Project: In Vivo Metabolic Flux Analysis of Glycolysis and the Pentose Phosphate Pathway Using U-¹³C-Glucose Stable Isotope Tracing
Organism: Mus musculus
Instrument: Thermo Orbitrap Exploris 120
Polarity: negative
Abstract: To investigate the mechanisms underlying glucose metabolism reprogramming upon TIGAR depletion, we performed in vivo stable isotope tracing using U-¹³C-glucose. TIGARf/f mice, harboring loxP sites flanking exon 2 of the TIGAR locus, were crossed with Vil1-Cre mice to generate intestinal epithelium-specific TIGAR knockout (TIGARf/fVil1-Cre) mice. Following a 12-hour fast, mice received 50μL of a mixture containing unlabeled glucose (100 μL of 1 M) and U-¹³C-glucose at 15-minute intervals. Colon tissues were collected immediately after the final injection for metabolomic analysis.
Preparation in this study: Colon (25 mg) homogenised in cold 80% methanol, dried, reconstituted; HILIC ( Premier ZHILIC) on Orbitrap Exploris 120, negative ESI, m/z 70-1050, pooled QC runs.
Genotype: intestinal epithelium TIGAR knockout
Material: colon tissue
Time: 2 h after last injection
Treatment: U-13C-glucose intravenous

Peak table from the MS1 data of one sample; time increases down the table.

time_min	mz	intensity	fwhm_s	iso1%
4.75	366.109	4.4e5	3	-
4.75	325.184	4.0e5	2	-
4.75	152.047	3.0e5	3	-
4.75	127.051	2.9e5	1	-
4.75	261.979	2.8e5	6	-
4.75	146.065	2.7e5	2	-
4.75	321.947	2.7e5	4	-
4.75	72.009	2.7e5	3	-
4.76	141.019	2.4e6	2	10
4.76	182.066	1.7e6	2	-
4.76	97.029	1.5e6	2	-
4.76	185.076	1.4e6	2	-
4.76	237.091	1.3e6	3	-
4.76	484.998	1.1e6	3	-
4.76	486.000	8.9e5	2	-
4.76	244.130	7.4e5	2	-
4.76	482.999	7.4e5	3	-
4.76	184.073	5.7e5	2	-
4.76	294.997	5.4e5	3	-
4.76	472.954	3.7e5	3	-
4.76	377.985	3.2e5	3	-
4.76	317.977	2.7e5	12	-
4.76	95.014	2.7e5	3	-
4.76	235.979	2.6e5	14	-
4.76	199.109	2.5e5	3	-
4.76	81.035	2.5e5	2	-
4.76	105.019	2.5e5	3	-
4.76	226.120	2.4e5	2	-
4.76	606.748	2.4e5	2	-
4.76	203.087	2.1e6	3	-
4.76	486.999	1.9e6	3	16
4.76	367.105	1.7e6	3	12
4.76	359.119	1.3e6	2	17
4.76	481.000	1.2e6	3	-
4.76	298.024	8.0e5	3	-
4.76	217.119	5.6e5	2	-
4.76	88.040	4.1e5	13	-
4.76	114.020	4.1e5	2	-
4.76	221.012	3.1e5	3	-
4.76	494.936	2.8e5	2	-
4.76	166.054	2.4e5	3	-
4.77	124.007	2.2e6	1	-
4.77	201.071	1.4e6	3	21
4.77	293.180	5.3e5	3	-
4.77	152.996	5.0e5	2	-
4.77	225.062	4.2e5	2	-
4.77	173.009	3.3e5	2	-
4.77	261.047	2.9e5	3	-
4.77	130.999	2.5e5	4	-
4.77	250.123	2.5e5	2	-
4.77	224.950	2.4e5	3	-
4.77	198.061	2.4e5	2	-
4.77	75.009	2.1e6	4	-
4.77	276.987	5.3e5	5	-
4.77	441.203	4.5e5	20	-
4.77	103.004	4.2e5	4	-
4.77	218.958	3.9e5	27	-
4.77	140.012	3.8e5	2	-
4.77	145.014	3.7e5	3	-
4.77	438.006	3.3e5	4	-
4.77	296.992	2.6e5	2	-
4.77	412.933	2.5e5	4	-
4.77	316.979	2.5e5	3	-
4.77	322.945	2.4e5	4	-
4.78	274.177	6.7e5	2	-
4.78	261.029	6.0e5	2	-
4.78	72.993	4.1e5	4	-
4.78	260.971	3.4e5	3	-
4.78	156.945	2.9e5	7	-
4.78	209.030	2.8e5	4	-
4.78	283.029	2.4e5	14	-
4.79	191.984	6.4e5	4	-
4.79	236.971	1.8e6	18	8
4.79	134.895	6.0e5	1	-
4.80	116.072	5.5e5	2	-
4.80	215.997	3.0e5	2	-
4.80	176.895	2.7e5	2	-
4.81	74.025	2.4e5	9	-
4.82	159.939	3.8e5	2	-
4.83	217.854	8.5e5	2	-
4.83	228.945	6.4e5	5	6
4.83	192.911	3.1e5	3	-
4.83	134.895	1.8e6	2	-
4.83	162.893	2.4e5	5	-
4.84	112.052	1.2e6	4	-
4.84	199.851	2.8e5	2	-
4.84	294.831	2.4e5	3	-
4.85	168.989	4.0e5	2	-
4.86	147.030	1.1e6	1	-
4.86	141.017	1.7e6	2	-
4.86	99.926	4.0e5	4	-
4.87	147.030	1.8e6	2	-
4.87	117.929	1.6e6	5	-
4.87	191.020	5.7e5	2	-
4.87	114.949	5.5e5	5	-
4.87	159.939	4.1e5	3	-
4.87	276.987	2.7e5	2	-
4.88	89.024	1.2e6	13	-
4.88	87.009	1.2e6	2	-
4.88	114.934	7.9e5	9	-
4.88	260.971	6.7e5	3	6
4.88	129.019	1.3e6	1	-
4.88	161.046	8.4e5	2	-
4.88	295.995	6.7e5	2	7
4.88	215.033	6.4e5	2	-
4.88	279.981	5.5e5	2	21
4.89	159.939	4.5e5	5	-
4.90	203.023	7.1e5	23	-
4.90	168.989	3.9e5	2	-
4.90	147.030	8.7e5	2	-
4.90	118.927	4.0e5	7	-
4.92	112.052	1.1e6	1	-
4.92	191.984	8.3e5	8	-
4.92	176.895	3.3e5	7	-
4.93	131.083	2.8e5	1	-
4.93	99.926	4.0e5	2	-
4.94	192.911	4.5e5	8	-
4.94	135.895	2.7e5	14	-
4.94	217.854	1.7e6	3	-
4.94	114.949	4.2e5	3	-
4.94	304.979	3.2e5	9	-
4.95	117.929	1.4e6	2	-
4.95	195.906	1.2e6	11	-
4.95	298.024	5.5e5	3	10
4.95	131.083	4.2e5	3	11
4.95	246.992	4.0e5	2	-
4.95	238.870	3.8e5	11	-
4.95	176.895	3.7e5	1	-
4.95	577.097	2.5e5	3	22
4.95	594.062	5.1e5	3	26
4.95	168.989	4.5e5	5	-
4.95	134.047	3.6e5	3	-
4.95	628.998	3.6e5	3	38
4.96	179.056	1.4e6	2	-
4.96	195.051	3.6e5	7	-
4.97	214.859	9.1e5	8	-
4.97	191.984	8.7e5	3	-
4.97	218.852	4.1e5	8	12
4.97	217.854	1.9e6	5	7
4.97	378.098	4.5e5	3	28
4.97	199.851	4.1e5	6	-
4.97	217.003	5.3e5	23	-
4.97	134.047	3.1e5	2	10
4.99	168.989	5.3e5	1	-
5.01	112.052	1.2e6	4	-
5.01	294.831	4.8e5	8	-
5.02	176.895	4.5e5	1	-
5.02	118.927	4.0e5	7	-
5.02	117.929	1.5e6	5	-
5.02	410.563	3.9e5	3	39
5.02	199.851	3.5e5	2	-
5.02	239.871	2.8e5	11	-
5.03	147.030	1.1e6	2	-
5.03	192.911	5.6e5	4	-
5.03	238.870	5.0e5	4	-
5.03	272.883	4.9e5	8	-
5.03	162.893	3.0e5	19	-
5.03	340.796	2.4e5	9	-
5.03	240.871	7.8e5	15	-
5.03	140.012	6.5e5	1	-
5.03	237.871	4.8e5	23	-
5.03	159.939	4.2e5	12	-
5.03	236.870	2.8e5	11	-
5.04	298.024	1.0e6	4	18
5.04	87.009	6.1e5	4	-
5.04	608.150	4.7e5	2	23
5.04	99.009	2.6e5	4	-
5.04	195.051	1.2e6	3	-
5.04	243.027	3.4e5	3	-
5.04	306.943	3.1e5	3	-
5.05	147.030	1.2e6	4	8
5.05	296.039	5.9e5	3	-
5.05	556.165	4.4e5	3	19
5.05	111.009	3.0e5	4	-
5.05	71.014	2.4e5	3	-
5.05	140.012	2.1e6	1	-
5.05	112.052	1.3e6	6	-
5.05	330.987	1.3e6	4	10
5.05	129.019	8.5e5	4	-
5.05	467.060	5.9e5	3	14
5.05	133.014	2.9e5	4	-
5.05	451.074	2.5e5	3	19
5.06	521.999	1.9e6	3	14
5.06	451.086	1.9e6	2	11
5.06	311.979	1.7e6	3	7
5.06	700.080	1.5e6	2	-
5.06	486.022	1.3e6	2	-
5.06	429.104	9.9e5	2	15
5.06	78.959	8.2e5	3	-
5.06	485.024	6.4e5	3	-
5.06	171.006	5.6e5	2	-
5.06	191.020	4.6e5	4	-
5.06	77.898	3.6e5	2	-
5.06	295.963	3.3e5	2	-
5.06	859.216	3.0e5	2	39
5.06	215.046	2.9e5	2	-
5.06	217.059	2.5e5	2	-
5.06	666.144	2.5e5	2	-
5.06	201.071	2.5e5	5	-
5.06	152.996	1.6e6	3	-
5.06	277.953	1.2e6	3	-
5.06	168.989	5.6e5	1	-
5.06	131.035	3.7e5	2	14
5.06	666.127	2.6e5	2	35
5.06	938.116	2.4e5	2	50
5.07	329.989	7.3e5	4	9
5.07	296.052	4.0e5	4	-
5.07	288.120	1.1e6	2	24
5.07	101.024	4.2e5	3	-
5.07	135.895	3.7e5	7	-
5.08	324.094	1.4e6	2	15
5.08	136.892	9.7e5	18	-
5.08	230.997	7.1e5	3	10
5.08	114.949	5.0e5	6	-
5.08	242.873	2.9e5	8	-
5.09	195.906	1.4e6	6	11
5.09	176.895	5.0e5	6	-
5.09	99.926	4.4e5	2	-
5.09	199.851	3.3e5	1	-
5.09	117.929	1.6e6	6	-
5.09	236.953	4.8e5	7	-
5.09	118.927	4.3e5	5	-
5.09	234.872	4.0e5	8	-
5.10	192.911	4.5e5	3	-
5.10	304.979	3.4e5	6	-
5.10	340.796	2.9e5	6	-
5.11	203.023	3.8e5	6	-
5.12	114.934	7.3e5	6	-
5.12	141.017	1.5e6	6	-
5.13	294.831	6.2e5	6	-
5.13	199.851	3.9e5	3	-
5.15	211.929	2.4e5	5	-
5.15	118.926	2.9e5	1	-
5.15	411.936	2.5e5	6	-
5.16	236.971	2.0e6	20	-
5.16	191.984	9.4e5	18	-
5.17	135.895	2.7e5	2	-
5.18	217.854	2.5e6	8	-
5.18	199.851	5.3e5	4	-
5.18	721.035	2.4e5	2	26
5.19	686.100	2.7e5	3	26
5.19	191.020	1.9e6	1	-
5.20	307.980	1.8e6	3	10
5.20	328.058	1.1e6	4	21
5.20	635.143	8.1e5	2	26
5.20	326.991	8.1e5	4	-
5.20	111.009	7.8e5	1	-
5.20	323.996	7.7e5	3	18
5.20	344.032	4.2e5	4	15
5.20	73.791	3.1e5	2	-
5.20	232.954	4.7e5	4	-
5.20	669.134	3.5e5	2	20
5.20	668.131	2.8e5	2	-
5.20	651.116	2.7e5	2	39
5.20	670.078	1.6e6	3	44
5.20	669.080	1.1e6	3	-
5.20	112.052	1.1e6	4	-
5.20	195.051	7.4e5	3	18
5.20	143.046	7.3e5	3	-
5.20	177.034	5.5e5	3	-
5.20	210.088	4.6e5	3	-
5.20	613.160	4.5e5	2	28
5.21	366.997	1.3e6	4	17
5.21	307.075	1.2e6	3	-
5.21	404.007	1.2e6	3	17
5.21	128.035	7.3e5	3	14
5.21	87.009	1.7e6	1	7
5.21	254.078	1.7e6	3	21
5.21	89.024	1.5e6	3	-
5.21	160.007	6.5e5	3	-
5.21	307.998	3.4e5	3	-
5.21	179.046	3.2e5	2	-
5.21	234.949	2.6e5	3	-
5.21	574.156	2.5e5	3	41
5.22	614.135	1.1e6	2	22
5.22	129.019	1.0e6	3	-
5.22	203.087	9.1e5	4	-
5.22	201.071	6.4e5	4	-
5.22	134.047	5.2e5	4	-
5.22	304.997	4.5e5	3	-
5.22	72.571	4.4e5	2	-
5.22	658.156	3.9e5	2	27
5.22	310.079	3.4e5	2	-
5.22	413.081	3.1e5	3	-
5.22	191.020	2.4e6	3	20
5.22	286.986	9.7e5	4	11
5.22	111.009	9.2e5	2	-
5.22	351.072	8.0e5	3	-
5.22	710.057	5.5e5	3	45
5.22	675.122	5.0e5	3	35
5.22	270.082	3.1e5	3	-
5.22	203.082	2.7e5	4	-
5.23	161.046	8.8e5	1	-
5.23	349.066	8.7e5	3	-
5.23	347.053	7.2e5	3	-
5.23	350.069	6.2e5	2	-
5.23	85.029	5.5e5	3	-
5.23	450.998	4.7e5	3	29
5.23	298.024	3.8e5	11	-
5.23	709.059	3.4e5	3	-
5.23	449.994	3.4e5	2	-
5.23	538.083	3.2e5	2	30
5.23	290.034	2.5e5	3	-
5.23	418.002	2.2e6	2	18
5.23	428.059	3.6e5	3	-
5.23	665.140	2.9e5	2	62
5.23	715.101	2.5e5	2	-
5.24	443.987	1.1e6	3	-
5.24	335.065	3.6e5	3	22
5.24	260.971	3.3e5	2	-
5.24	99.045	2.9e5	2	-
5.24	134.047	7.7e5	2	17
5.24	272.883	5.7e5	3	-
5.24	192.911	5.1e5	4	-
5.24	461.997	4.6e5	3	-
5.24	523.958	4.4e5	3	34
5.25	462.994	7.4e5	3	-
5.25	195.906	1.5e6	4	-
5.25	199.851	5.7e5	4	-
5.25	176.895	4.6e5	4	-
5.25	245.971	6.5e5	2	-
5.25	99.926	3.5e5	2	-
5.27	197.895	4.1e5	1	-
5.27	304.979	2.8e5	4	-
5.27	73.567	2.6e5	1	-
5.27	78.959	2.2e6	1	-
5.27	110.985	5.1e5	1	-
5.27	595.974	2.9e5	2	-
5.27	1009.165	2.6e5	3	60
5.27	969.185	2.6e5	3	47
5.28	112.052	1.2e6	13	-
5.28	114.949	6.9e5	12	-
5.28	425.081	4.3e5	2	20
5.28	99.926	3.2e5	1	-
5.28	684.084	2.6e5	2	34
5.28	808.119	9.1e5	3	35
5.28	208.916	6.7e5	1	-
5.28	719.019	5.6e5	2	33
5.28	183.971	4.0e5	1	-
5.28	562.036	2.5e5	2	36
5.28	993.656	2.4e5	2	79
5.29	191.020	2.2e6	1	-
5.29	545.071	7.4e5	3	30
5.29	128.035	7.2e5	1	-
5.29	100.934	6.5e5	1	-
5.29	544.067	5.8e5	3	-
5.29	73.567	4.8e5	2	-
5.29	762.027	3.1e5	2	39
5.29	179.884	1.6e6	1	-
5.29	111.009	1.2e6	2	-
5.29	147.049	1.2e6	1	19
5.29	102.056	1.0e6	1	-
5.29	71.014	5.5e5	7	-
5.29	667.119	3.7e5	3	33
5.30	129.019	8.2e5	1	-
5.30	796.077	3.6e5	3	-
5.30	227.924	2.7e5	2	-
5.30	165.960	1.6e6	1	-
5.30	270.877	1.0e6	2	-
5.30	253.050	2.9e5	2	-
5.30	943.004	2.8e5	2	38
5.30	184.971	1.5e6	1	-
5.30	115.921	1.5e6	1	-
5.30	208.916	1.4e6	2	-
5.30	176.890	1.1e6	3	-
5.30	195.051	1.1e6	3	-
5.30	866.074	7.6e5	2	61
5.30	282.944	7.3e5	3	-
5.30	218.067	6.9e5	2	-
5.30	304.079	6.6e5	6	-
5.30	173.009	4.6e5	5	-
5.30	181.900	3.7e5	2	-
5.30	222.978	2.7e5	1	-
5.31	180.883	6.7e5	2	-
5.31	225.062	6.0e5	3	-
5.31	865.075	5.6e5	2	-
5.31	282.038	3.1e5	2	-
5.31	221.077	2.6e5	1	-
5.31	204.051	2.5e5	1	-
5.31	313.958	2.5e5	1	-
5.31	286.893	2.4e5	5	-
5.31	180.900	2.4e6	2	-
5.31	243.976	1.2e6	2	24
5.31	264.934	1.2e6	2	-
5.31	809.155	7.0e5	2	40
5.31	314.956	5.8e5	2	-
5.31	138.949	2.8e5	2	-
5.31	552.990	2.6e5	1	-
5.31	200.056	2.6e5	3	-
5.32	349.019	2.3e6	2	33
5.32	350.017	2.2e6	2	38
5.32	99.926	1.6e6	4	-
5.32	102.949	1.4e6	2	-
5.32	181.976	1.4e6	2	-
5.32	129.019	1.3e6	2	15
5.32	147.030	1.3e6	2	-
5.32	133.014	1.3e6	5	-
5.32	104.063	1.3e6	2	-
5.32	262.985	1.3e6	3	20
5.32	201.981	1.2e6	2	-
